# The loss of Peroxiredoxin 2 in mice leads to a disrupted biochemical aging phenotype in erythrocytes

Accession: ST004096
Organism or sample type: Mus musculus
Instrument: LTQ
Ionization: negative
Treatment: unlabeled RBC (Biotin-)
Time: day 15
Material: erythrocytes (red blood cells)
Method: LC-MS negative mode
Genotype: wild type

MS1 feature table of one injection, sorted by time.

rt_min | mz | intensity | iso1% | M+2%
6.36 | 479.6 | 3.0e3 | - | -
6.36 | 337.4 | 3.0e3 | - | -
6.36 | 430.0 | 3.0e3 | - | -
6.36 | 447.4 | 2.9e3 | - | -
6.36 | 500.6 | 2.7e3 | - | -
6.36 | 461.7 | 2.7e3 | - | -
6.36 | 654.4 | 2.3e3 | - | -
6.36 | 483.8 | 2.1e3 | - | -
6.36 | 531.8 | 1.9e3 | - | -
6.36 | 506.1 | 1.6e3 | - | -
6.36 | 552.6 | 1.4e3 | - | -
6.36 | 454.1 | 1.3e3 | - | -
6.36 | 258.9 | 9.9e3 | - | -
6.36 | 301.1 | 8.0e3 | - | -
6.36 | 334.6 | 7.7e3 | 32 | -
6.36 | 111.2 | 6.2e3 | - | -
6.36 | 363.0 | 4.8e3 | - | -
6.36 | 412.6 | 4.3e3 | - | -
6.36 | 366.6 | 4.2e3 | - | -
6.36 | 370.9 | 4.2e3 | - | -
6.36 | 360.2 | 3.0e3 | - | -
6.36 | 564.5 | 3.0e3 | - | -
6.36 | 337.0 | 2.6e3 | - | -
6.36 | 523.1 | 2.6e3 | - | -
6.36 | 436.5 | 2.2e3 | - | -
6.36 | 470.3 | 2.0e3 | - | -
6.36 | 391.4 | 1.5e3 | - | -
6.36 | 498.2 | 1.5e3 | - | -
6.37 | 302.5 | 5.4e3 | - | -
6.37 | 378.2 | 4.5e3 | - | -
6.37 | 343.4 | 4.0e3 | - | -
6.37 | 419.5 | 3.5e3 | - | -
6.37 | 442.3 | 2.5e3 | - | -
6.37 | 352.5 | 2.4e3 | - | -
6.37 | 308.4 | 2.4e3 | - | -
6.37 | 416.3 | 2.3e3 | - | -
6.37 | 479.9 | 2.2e3 | - | -
6.37 | 540.7 | 1.9e3 | - | -
6.37 | 489.3 | 1.7e3 | - | -
6.37 | 513.6 | 1.6e3 | - | -
6.37 | 530.6 | 1.4e3 | - | -
6.38 | 275.0 | 4.9e3 | - | -
6.38 | 288.8 | 4.6e3 | - | -
6.38 | 371.9 | 4.4e3 | - | -
6.38 | 287.3 | 3.5e3 | - | -
6.38 | 449.9 | 3.2e3 | - | -
6.38 | 480.8 | 3.0e3 | - | -
6.38 | 441.6 | 2.9e3 | - | -
6.38 | 404.4 | 2.5e3 | - | -
6.38 | 506.9 | 2.2e3 | - | -
6.38 | 612.8 | 2.1e3 | - | -
6.38 | 474.7 | 2.0e3 | - | -
6.38 | 494.8 | 1.9e3 | - | -
6.38 | 402.6 | 1.7e3 | - | -
6.39 | 309.3 | 4.2e3 | - | -
6.39 | 350.6 | 3.4e3 | - | -
6.39 | 508.5 | 2.6e3 | 46 | -
6.39 | 384.3 | 2.4e3 | - | -
6.39 | 606.7 | 2.4e3 | - | -
6.39 | 379.3 | 2.4e3 | - | -
6.39 | 390.1 | 2.3e3 | - | -
6.39 | 454.7 | 1.8e3 | - | -
6.39 | 592.2 | 1.8e3 | - | -
6.39 | 443.6 | 1.7e3 | - | -
6.39 | 651.3 | 1.5e3 | - | -
6.39 | 543.6 | 1.4e3 | - | -
6.39 | 604.6 | 1.3e3 | - | -
6.39 | 251.3 | 9.3e3 | - | -
6.39 | 300.3 | 6.6e3 | - | -
6.39 | 286.5 | 6.4e3 | - | -
6.39 | 274.3 | 4.9e3 | - | -
6.39 | 426.7 | 4.0e3 | - | -
6.39 | 398.3 | 3.6e3 | - | -
6.39 | 458.5 | 3.6e3 | - | -
6.39 | 345.3 | 3.1e3 | - | -
6.39 | 385.8 | 2.8e3 | - | -
6.39 | 358.7 | 2.4e3 | - | -
6.39 | 482.9 | 2.4e3 | - | -
6.39 | 287.6 | 2.3e3 | - | -
6.39 | 534.6 | 2.0e3 | - | -
6.39 | 791.4 | 1.9e3 | 65 | -
6.39 | 660.0 | 1.6e3 | - | -
6.39 | 615.7 | 1.6e3 | - | -
6.39 | 382.3 | 1.5e3 | - | -
6.39 | 501.4 | 1.5e3 | - | -
6.40 | 399.3 | 7.5e3 | - | -
6.40 | 326.3 | 5.1e3 | - | -
6.40 | 410.8 | 3.1e3 | - | -
6.40 | 395.0 | 2.6e3 | - | -
6.40 | 414.3 | 2.3e3 | - | -
6.40 | 391.9 | 2.2e3 | - | -
6.40 | 541.5 | 2.2e3 | - | -
6.40 | 408.2 | 2.0e3 | - | -
6.40 | 332.8 | 1.8e3 | - | -
6.40 | 849.6 | 1.8e3 | - | -
6.40 | 588.4 | 1.8e3 | - | -
6.41 | 611.3 | 2.2e3 | - | -
6.41 | 553.8 | 1.7e3 | - | -
6.41 | 559.8 | 1.5e3 | - | -
6.41 | 605.7 | 1.4e3 | - | -
6.41 | 632.0 | 1.3e3 | - | -
6.41 | 343.1 | 3.1e3 | - | -
6.41 | 480.6 | 2.9e3 | - | -
6.41 | 379.7 | 2.4e3 | - | -
6.41 | 375.5 | 2.2e3 | - | -
6.41 | 376.9 | 2.1e3 | - | -
6.41 | 691.4 | 2.0e3 | - | -
6.41 | 486.9 | 2.0e3 | - | -
6.41 | 290.2 | 1.9e3 | - | -
6.41 | 456.8 | 1.8e3 | - | -
6.41 | 360.8 | 1.5e3 | - | -
6.41 | 369.5 | 1.5e3 | - | -
6.41 | 653.0 | 1.4e3 | - | -
6.42 | 524.2 | 2.7e3 | - | -
6.42 | 462.2 | 2.5e3 | - | -
6.42 | 496.4 | 2.5e3 | - | -
6.42 | 455.7 | 2.4e3 | - | -
6.42 | 655.6 | 1.9e3 | - | -
6.42 | 419.0 | 1.8e3 | - | -
6.42 | 438.3 | 1.8e3 | - | -
6.42 | 472.3 | 1.7e3 | - | -
6.42 | 492.6 | 1.7e3 | - | -
6.42 | 451.0 | 1.7e3 | - | -
6.42 | 614.8 | 1.5e3 | - | -
6.42 | 470.7 | 1.3e3 | - | -
6.43 | 395.6 | 2.6e3 | - | -
6.43 | 502.7 | 2.4e3 | - | -
6.43 | 385.2 | 2.0e3 | - | -
6.43 | 577.5 | 2.0e3 | - | -
6.43 | 464.4 | 2.0e3 | - | -
6.43 | 362.5 | 1.8e3 | - | -
6.43 | 630.4 | 1.8e3 | - | -
6.43 | 448.1 | 1.5e3 | - | -
6.43 | 479.1 | 1.3e3 | - | -
6.43 | 428.3 | 1.3e3 | - | -
6.43 | 250.9 | 9.3e3 | - | -
6.43 | 272.7 | 4.8e3 | - | -
6.43 | 246.3 | 3.1e3 | - | -
6.43 | 351.0 | 2.6e3 | - | -
6.43 | 370.3 | 1.8e3 | - | -
6.43 | 420.4 | 1.7e3 | - | -
6.43 | 682.5 | 1.5e3 | - | -
6.43 | 335.4 | 1.3e3 | - | -
6.44 | 414.6 | 2.6e3 | - | -
6.44 | 631.2 | 2.2e3 | - | -
6.44 | 412.7 | 1.6e3 | - | -
6.44 | 501.0 | 1.6e3 | - | -
6.44 | 490.6 | 1.5e3 | - | -
6.45 | 301.3 | 5.8e3 | - | -
6.45 | 356.1 | 2.8e3 | - | -
6.45 | 374.1 | 2.2e3 | - | -
6.45 | 466.0 | 1.9e3 | - | -
6.45 | 588.0 | 1.9e3 | - | -
6.45 | 578.6 | 1.6e3 | - | -
6.45 | 698.3 | 1.5e3 | - | -
6.45 | 389.0 | 1.4e3 | - | -
6.45 | 501.8 | 1.4e3 | - | -
6.45 | 658.6 | 1.4e3 | - | -
6.46 | 452.6 | 1.8e3 | 47 | -
6.46 | 629.4 | 1.6e3 | - | -
6.46 | 343.9 | 1.6e3 | - | -
6.46 | 419.5 | 1.6e3 | - | -
6.46 | 587.3 | 1.5e3 | - | -
6.46 | 386.3 | 1.4e3 | - | -
6.46 | 448.9 | 1.3e3 | - | -
6.46 | 363.6 | 5.1e3 | - | -
6.46 | 477.8 | 2.9e3 | - | -
6.46 | 251.7 | 2.8e3 | - | -
6.46 | 345.4 | 1.7e3 | - | -
6.46 | 520.4 | 1.5e3 | - | -
6.47 | 358.9 | 2.9e3 | - | -
6.47 | 331.6 | 2.2e3 | - | -
6.47 | 315.1 | 2.1e3 | - | -
6.47 | 836.7 | 1.5e3 | - | -
6.47 | 510.6 | 1.4e3 | - | -
6.48 | 456.2 | 1.8e3 | - | -
6.48 | 371.1 | 1.8e3 | - | -
6.48 | 393.6 | 1.5e3 | - | -
6.48 | 466.4 | 1.4e3 | - | -
6.49 | 328.4 | 3.8e3 | - | -
6.49 | 447.5 | 2.0e3 | - | -
6.49 | 357.8 | 1.4e3 | - | -
6.49 | 413.8 | 2.8e3 | - | -
6.49 | 438.6 | 1.5e3 | - | -
6.49 | 430.5 | 1.3e3 | - | -
6.50 | 329.4 | 3.8e3 | - | -
6.50 | 315.7 | 2.3e3 | - | -
6.50 | 655.3 | 1.5e3 | - | -
6.50 | 572.5 | 1.3e3 | - | -
6.51 | 327.7 | 2.2e3 | - | -
6.51 | 338.7 | 2.1e3 | - | -
6.51 | 459.7 | 1.8e3 | - | -
6.51 | 348.5 | 1.3e3 | - | -
6.51 | 273.0 | 3.6e3 | - | -
6.51 | 326.9 | 2.7e3 | - | -
6.51 | 417.7 | 1.5e3 | - | -
6.51 | 498.8 | 1.4e3 | - | -
6.51 | 369.0 | 1.4e3 | - | -
6.51 | 342.4 | 1.3e3 | - | -
6.52 | 245.0 | 3.2e3 | - | -
6.52 | 395.0 | 2.1e3 | - | -
6.52 | 475.5 | 1.5e3 | - | -
6.52 | 468.2 | 1.4e3 | - | -
6.53 | 251.2 | 3.3e3 | - | -
6.53 | 218.1 | 2.3e3 | - | -
6.54 | 370.6 | 1.4e3 | - | -
6.54 | 462.9 | 1.4e3 | - | -
6.54 | 398.9 | 2.6e3 | - | -
6.54 | 483.2 | 1.6e3 | - | -
6.55 | 330.5 | 3.2e3 | - | -
6.55 | 386.0 | 1.6e3 | - | -
6.56 | 565.1 | 1.5e3 | - | -
6.57 | 290.9 | 1.9e3 | - | -
6.57 | 288.3 | 1.8e3 | - | -
6.57 | 252.5 | 4.2e3 | - | -
6.57 | 332.8 | 2.7e3 | - | -
6.57 | 474.5 | 2.5e3 | - | -
6.57 | 461.2 | 1.3e3 | - | -
6.57 | 420.6 | 1.3e3 | - | -
6.58 | 351.2 | 2.9e3 | - | -
6.58 | 302.2 | 2.3e3 | - | -
6.58 | 374.8 | 1.4e3 | - | -
6.59 | 532.1 | 1.5e3 | - | -
6.60 | 417.5 | 1.5e3 | - | -
6.60 | 392.9 | 1.3e3 | - | -
6.61 | 559.3 | 1.5e3 | - | -
6.61 | 514.7 | 1.4e3 | - | -
6.62 | 372.8 | 3.7e3 | - | -
6.62 | 262.5 | 1.3e3 | - | -
6.62 | 248.2 | 1.3e3 | - | -
6.62 | 455.6 | 1.3e3 | - | -
6.63 | 572.5 | 1.3e3 | - | -
6.63 | 263.2 | 1.3e3 | - | -
6.63 | 309.4 | 1.3e3 | - | -
6.63 | 345.1 | 1.3e3 | - | -
6.64 | 274.7 | 1.7e3 | - | -
6.65 | 334.0 | 1.8e3 | - | -
6.65 | 272.7 | 1.7e3 | - | -
6.65 | 342.7 | 1.6e3 | - | -
6.66 | 314.2 | 2.2e3 | - | -
6.66 | 294.5 | 1.5e3 | - | -
6.66 | 338.4 | 1.5e3 | - | -
6.67 | 438.6 | 1.3e3 | - | -
6.69 | 388.8 | 1.3e3 | - | -
6.71 | 339.0 | 1.4e3 | - | -
6.71 | 477.0 | 1.3e3 | - | -
6.72 | 326.7 | 1.7e3 | - | -
6.72 | 234.1 | 1.4e3 | - | -
6.72 | 314.7 | 1.4e3 | - | -
6.73 | 272.7 | 1.7e3 | - | -
6.73 | 375.9 | 1.3e3 | - | -
6.74 | 258.4 | 1.9e3 | - | -
6.74 | 331.0 | 1.5e3 | - | -
6.75 | 328.2 | 1.5e3 | - | -
6.76 | 280.7 | 1.9e3 | - | -
6.76 | 315.1 | 1.8e3 | - | -
6.78 | 287.2 | 2.2e3 | - | -
6.78 | 433.3 | 1.4e3 | - | -
6.79 | 206.2 | 1.6e3 | - | -
6.82 | 328.9 | 2.3e3 | - | -
6.82 | 303.0 | 1.7e3 | - | -
6.82 | 312.4 | 1.3e3 | - | -
6.83 | 156.4 | 2.8e3 | - | -
6.83 | 409.0 | 1.4e3 | - | -
6.85 | 261.1 | 1.7e3 | - | -
6.86 | 306.6 | 1.7e3 | - | -
6.86 | 350.7 | 1.6e3 | - | -
6.87 | 244.2 | 1.9e3 | - | -
6.88 | 314.6 | 1.4e3 | - | -
6.88 | 302.5 | 1.4e3 | - | -
6.89 | 240.3 | 1.5e3 | - | -
6.89 | 315.9 | 1.4e3 | - | -
6.90 | 258.4 | 1.5e3 | - | -
6.91 | 156.2 | 2.3e3 | - | -
6.93 | 480.7 | 1.3e3 | 46 | -
6.96 | 350.5 | 1.3e3 | - | -
6.98 | 288.1 | 1.4e3 | - | -
7.00 | 274.5 | 1.4e3 | - | -
7.04 | 313.1 | 1.4e3 | - | -
7.05 | 244.5 | 2.1e3 | - | -
7.07 | 350.9 | 1.6e3 | - | -
7.12 | 363.3 | 1.4e3 | - | -
7.15 | 295.4 | 1.5e3 | - | -
7.16 | 363.0 | 1.7e3 | - | -
7.16 | 287.6 | 1.4e3 | - | -
7.17 | 268.6 | 2.5e3 | - | -
7.18 | 206.2 | 1.5e3 | - | -
7.19 | 202.3 | 1.3e3 | - | -
7.20 | 328.7 | 2.0e3 | - | -
7.24 | 330.4 | 1.3e3 | - | -
7.25 | 273.0 | 1.7e3 | - | -
7.30 | 266.4 | 1.4e3 | - | -
7.32 | 294.7 | 1.5e3 | - | -
7.34 | 316.9 | 2.7e3 | - | -
7.35 | 408.9 | 1.6e3 | 34 | -
7.35 | 222.1 | 1.4e3 | - | -
7.38 | 106.3 | 9.0e3 | - | -
7.39 | 272.3 | 1.3e3 | - | -
7.44 | 324.8 | 1.3e3 | - | -
7.47 | 316.8 | 2.4e3 | - | -
